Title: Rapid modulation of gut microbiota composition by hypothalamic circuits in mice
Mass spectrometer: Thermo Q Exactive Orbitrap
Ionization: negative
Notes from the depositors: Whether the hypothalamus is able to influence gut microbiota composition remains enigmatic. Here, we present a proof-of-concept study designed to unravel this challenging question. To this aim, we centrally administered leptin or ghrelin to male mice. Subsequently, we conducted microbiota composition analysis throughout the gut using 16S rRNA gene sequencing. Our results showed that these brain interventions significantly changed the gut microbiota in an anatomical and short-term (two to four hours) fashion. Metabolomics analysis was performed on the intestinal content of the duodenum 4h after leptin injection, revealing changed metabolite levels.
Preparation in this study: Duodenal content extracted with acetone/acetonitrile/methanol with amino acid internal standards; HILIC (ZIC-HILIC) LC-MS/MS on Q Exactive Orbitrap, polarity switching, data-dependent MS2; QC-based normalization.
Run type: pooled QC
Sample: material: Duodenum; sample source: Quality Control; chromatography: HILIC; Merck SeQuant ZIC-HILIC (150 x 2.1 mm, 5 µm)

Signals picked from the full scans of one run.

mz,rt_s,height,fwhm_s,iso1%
159.9730,1057,1.2e5,155,-
90.9927,1057,1.2e5,36,-
248.9604,1057,1.1e5,148,-
124.9852,1057,7.6e4,58,-
146.9732,1057,6.5e4,81,-
92.9287,1057,5.4e4,68,-
84.9912,1057,4.3e4,48,-
137.0467,1057,4.1e4,29,-
160.8981,1057,3.4e4,19,-
243.0099,1057,3.0e4,29,-
264.9341,1057,2.9e4,29,-
182.9978,1060,1.1e5,81,-
130.9585,1060,9.2e4,110,-
268.1049,1060,8.9e4,16,-
211.0842,1060,8.8e4,26,-
115.0161,1060,5.0e4,77,-
191.9472,1060,4.9e4,45,-
173.9663,1060,2.4e4,32,-
143.0724,1064,4.4e4,35,-
241.0946,1067,7.8e4,19,-
72.9933,1067,6.7e4,61,-
73.9707,1067,3.6e4,126,-
313.0985,1070,7.2e4,64,-
269.0880,1070,4.5e4,29,-
152.9972,1070,3.3e4,16,-
249.9422,1070,2.6e4,42,-
224.9998,1073,7.1e4,68,-
163.8741,1073,6.4e4,35,-
232.9320,1073,5.9e4,16,-
137.0368,1073,5.4e4,39,-
186.8649,1073,3.8e4,68,-
132.8691,1077,6.6e5,167,-
68.9958,1077,3.3e5,16,-
255.8221,1077,1.8e5,16,-
257.8193,1077,1.7e5,16,-
299.9192,1077,1.2e5,13,-
235.9265,1077,1.1e5,22,-
423.2752,1077,6.4e4,52,-
310.9315,1077,6.1e4,145,-
315.8334,1077,5.8e4,32,-
91.0283,1080,3.5e5,19,-
514.2840,1080,1.1e5,29,-
259.8160,1080,6.6e4,113,-
401.2918,1080,4.0e4,35,-
138.8613,1080,3.7e4,39,-
229.9375,1080,3.2e4,32,-
182.8975,1083,2.6e4,61,-
91.0275,1086,4.5e5,48,-
90.9821,1086,1.9e5,16,-
91.0139,1086,1.6e5,113,-
274.1519,1086,9.2e4,13,-
181.0377,1086,6.3e4,81,-
88.9886,1086,4.6e4,19,-
155.0474,1086,3.8e4,106,-
173.0577,1086,3.5e4,32,-
185.0575,1086,3.5e4,45,-
154.9294,1086,2.9e4,23,-
158.9796,1089,1.1e5,52,-
90.9856,1089,7.1e4,106,-
210.8678,1089,4.6e4,19,-
312.0949,1096,3.8e5,1070,-
182.9863,1096,3.0e5,42,-
216.1358,1096,1.5e5,10,-
313.2386,1096,7.0e4,55,-
146.9246,1096,5.5e4,264,-
260.9158,1096,5.1e4,61,-
156.0676,1096,4.6e4,55,-
192.0674,1096,4.5e4,26,-
450.2858,1096,3.3e4,32,-
142.9974,1096,3.1e4,42,-
181.9481,1099,6.5e4,216,-
173.0941,1099,4.1e4,42,-
84.9912,1099,4.1e4,32,-
210.9323,1099,3.7e4,22,-
191.8627,1099,3.1e4,26,-
135.0518,1102,3.1e4,23,-
264.9342,1102,2.9e4,68,-
163.0413,1102,2.2e4,29,-
96.0100,1106,5.7e4,61,-
135.9722,1106,5.3e4,71,-
181.0726,1106,3.9e4,39,-
325.2388,1106,3.6e4,35,-
246.1460,1109,1.8e5,16,-
265.9505,1109,5.9e4,135,-
171.0786,1109,4.2e4,80,-
238.9320,1109,3.9e4,103,-
173.9664,1109,2.8e4,64,-
206.9223,1112,3.7e4,45,-
260.1364,1115,1.2e5,13,-
202.1204,1115,5.7e4,16,-
162.9835,1115,4.5e4,39,-
143.0361,1115,4.2e4,100,-
243.0622,1115,4.1e4,45,-
112.0416,1115,3.8e4,23,-
239.0778,1115,3.3e4,19,-
94.9726,1119,6.3e4,155,-
91.0974,1119,4.5e4,77,-
178.9213,1119,4.4e4,23,-
316.8747,1119,4.0e4,35,-
228.9992,1122,1.7e5,32,-
